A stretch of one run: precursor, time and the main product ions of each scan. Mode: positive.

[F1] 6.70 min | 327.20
{133.0199, 999};
{145.1544, 126};
{153.0036, 201};
{159.0830, 182};
{171.0910, 137};
{177.0633, 594};
{184.9551, 286};
{195.1585, 177};
{199.0543, 567};
{213.1068, 418};
{215.0147, 576};
{221.0126, 360};
{227.0463, 288};
{228.0264, 240};
{229.1704, 446};
{233.1518, 764};
{238.8842, 347};
{241.1877, 152};
{251.0342, 410};
{255.0295, 137};
{271.1742, 140};
{281.1384, 139};
{283.1942, 273};
{285.2773, 260};
{291.1436, 130};
{295.1189, 150};
{299.0457, 254};
{309.1998, 597}

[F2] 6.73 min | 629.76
{215.1467, 151};
{259.0951, 88};
{303.3635, 152};
{464.9692, 113};
{467.2221, 82};
{488.3353, 98};
{526.1747, 88};
{531.3234, 156};
{543.8220, 556};
{544.9107, 886};
{553.5981, 94};
{565.1408, 151};
{565.8721, 372};
{566.9474, 395};
{571.2104, 114};
{572.0355, 133};
{583.2222, 152};
{584.2328, 87};
{585.5272, 87};
{586.5640, 92};
{591.1641, 113};
{592.0262, 110};
{593.2012, 247};
{594.1625, 175};
{597.2094, 96};
{611.3538, 999};
{612.2939, 228};
{619.9291, 172}

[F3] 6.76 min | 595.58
{199.0912, 355};
{269.1649, 179};
{313.8644, 167};
{331.2468, 246};
{357.1329, 264};
{431.8905, 232};
{449.4297, 321};
{463.2415, 162};
{467.3853, 222};
{493.5140, 169};
{509.8675, 999};
{510.9795, 620};
{512.3674, 223};
{531.7129, 603};
{532.9719, 490};
{537.2765, 156};
{548.8934, 256};
{549.9937, 191};
{551.0364, 340};
{551.9547, 229};
{556.7548, 155};
{558.9062, 666};
{563.4729, 608};
{564.5134, 182};
{565.1271, 214};
{577.1742, 997};
{578.2510, 277};
{585.4820, 214}

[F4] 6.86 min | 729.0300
{357.2302, 100};
{570.0065, 103};
{581.1354, 93};
{590.3903, 98};
{607.3030, 116};
{612.3969, 97};
{637.6038, 100};
{643.0827, 177};
{643.8889, 999};
{656.8505, 130};
{660.9750, 140};
{665.7241, 457};
{666.4067, 201};
{668.0106, 106};
{669.1632, 94};
{670.0851, 111};
{683.3315, 202};
{685.2593, 156};
{690.7079, 92};
{692.5259, 236};
{693.5482, 109};
{697.5276, 211};
{705.9819, 122};
{707.2802, 118};
{709.8580, 95};
{710.6538, 205};
{711.2587, 113};
{712.1238, 195}

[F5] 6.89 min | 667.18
{487.0168, 177};
{536.4679, 166};
{581.0132, 168};
{581.8163, 987};
{582.7856, 585};
{585.5907, 212};
{586.5487, 150};
{598.5477, 228};
{600.0148, 182};
{602.3218, 182};
{603.1375, 250};
{603.8857, 999};
{604.9180, 408};
{607.2502, 207};
{608.4791, 403};
{610.0413, 163};
{614.8090, 182};
{617.7263, 173};
{619.2773, 198};
{620.8362, 467};
{621.9918, 304};
{630.0214, 458};
{630.9355, 853};
{635.3585, 573};
{645.2836, 185};
{648.0312, 739};
{648.9254, 621};
{650.2404, 478}

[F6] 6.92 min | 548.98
{309.1896, 167};
{310.2194, 410};
{378.6699, 150};
{385.0605, 457};
{402.4864, 168};
{426.1329, 173};
{459.4109, 162};
{460.2693, 159};
{463.3244, 635};
{463.9988, 999};
{466.7933, 162};
{469.1785, 267};
{476.3155, 152};
{481.0794, 136};
{481.9326, 201};
{485.1803, 239};
{486.2218, 459};
{487.0128, 188};
{503.0041, 452};
{504.3691, 262};
{505.0623, 342};
{513.0157, 505};
{517.0426, 411};
{517.8555, 195};
{530.3013, 283};
{531.2551, 517};
{532.2131, 250};
{539.7559, 356}

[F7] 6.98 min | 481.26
{287.0434, 235};
{349.2879, 307};
{382.8194, 297};
{391.1545, 235};
{395.2155, 247};
{396.0044, 588};
{396.9281, 216};
{407.2001, 220};
{407.9898, 336};
{409.0147, 269};
{417.9677, 710};
{419.1729, 243};
{421.1977, 371};
{422.0562, 230};
{423.2588, 334};
{424.9049, 395};
{432.9812, 344};
{435.1604, 606};
{436.1761, 256};
{437.1149, 441};
{444.9060, 738};
{449.1455, 314};
{450.0766, 291};
{453.1817, 225};
{462.3346, 637};
{463.0376, 999};
{463.9158, 660};
{471.8744, 598}

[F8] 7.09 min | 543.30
{239.1195, 125};
{261.2310, 87};
{305.2828, 118};
{331.2124, 259};
{349.3491, 154};
{379.1664, 157};
{425.0274, 222};
{453.0603, 95};
{455.3175, 306};
{457.9018, 750};
{458.9204, 417};
{461.2290, 92};
{463.2823, 132};
{467.0529, 88};
{469.1108, 90};
{476.2722, 101};
{477.0511, 136};
{479.9460, 499};
{481.0104, 135};
{485.2428, 192};
{489.0598, 99};
{499.2219, 213};
{500.0480, 93};
{507.0475, 491};
{515.5620, 97};
{524.1602, 100};
{525.0173, 999};
{526.2510, 203}

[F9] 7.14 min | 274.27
{88.0479, 115};
{101.8807, 95};
{106.0040, 120};
{230.1954, 58};
{238.0903, 30};
{256.1934, 999}

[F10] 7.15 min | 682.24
{267.1287, 245};
{311.3284, 917};
{459.8927, 207};
{533.7248, 189};
{535.1569, 404};
{581.0677, 339};
{583.9612, 493};
{596.9379, 999};
{597.8693, 760};
{602.2802, 216};
{614.1949, 341};
{615.1091, 488};
{618.9307, 585};
{619.6812, 223};
{622.7627, 308};
{623.5082, 197};
{628.7222, 197};
{632.1705, 211};
{637.0436, 683};
{637.8099, 251};
{638.4614, 302};
{639.0944, 239};
{643.9172, 525};
{660.0479, 195};
{663.0438, 292};
{664.0881, 949};
{665.3749, 296};
{673.4531, 293}

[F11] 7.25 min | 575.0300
{357.0586, 183};
{427.1583, 121};
{432.9333, 157};
{438.7424, 244};
{444.5116, 194};
{455.1849, 139};
{459.0821, 149};
{475.0797, 173};
{476.9718, 180};
{485.0155, 254};
{490.7711, 605};
{499.1458, 149};
{511.9219, 999};
{515.9288, 162};
{517.0958, 170};
{523.5240, 220};
{528.6002, 141};
{530.1848, 420};
{531.1741, 312};
{538.1663, 305};
{538.9902, 728};
{542.5840, 148};
{543.4043, 383};
{544.7417, 205};
{555.4791, 305};
{556.1931, 529};
{556.8695, 595};
{566.8175, 156}

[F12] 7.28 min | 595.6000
{199.1362, 283};
{269.2246, 247};
{357.2736, 271};
{447.9571, 146};
{449.2863, 234};
{460.9346, 166};
{463.2942, 141};
{497.0822, 150};
{498.0515, 142};
{507.2814, 270};
{509.7130, 999};
{510.9070, 902};
{513.0636, 154};
{531.9360, 411};
{532.9246, 420};
{535.3976, 148};
{536.5377, 165};
{542.0948, 164};
{550.5817, 364};
{551.4926, 186};
{557.2556, 245};
{558.4477, 351};
{559.3804, 328};
{560.2235, 197};
{563.3458, 182};
{564.4696, 172};
{576.9576, 604};
{578.0355, 356}

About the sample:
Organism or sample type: Glutamicibacter arilaitensis and Penicillium sp.
MS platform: LTQ FT
Preparation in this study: Cultures on cheese curd medium extracted with butanol:acid or methanol; LC-MS/MS on an LTQ FT instrument.
Extract: methanol
Method: LTQ FT, LC-MS/MS
Medium: cheese curd medium
Strain: G. arilaitensis JB182 with Penicillium sp. 12
Project: Interkingdom Microbial Interactions from Bayley Hazen Blue Cheese
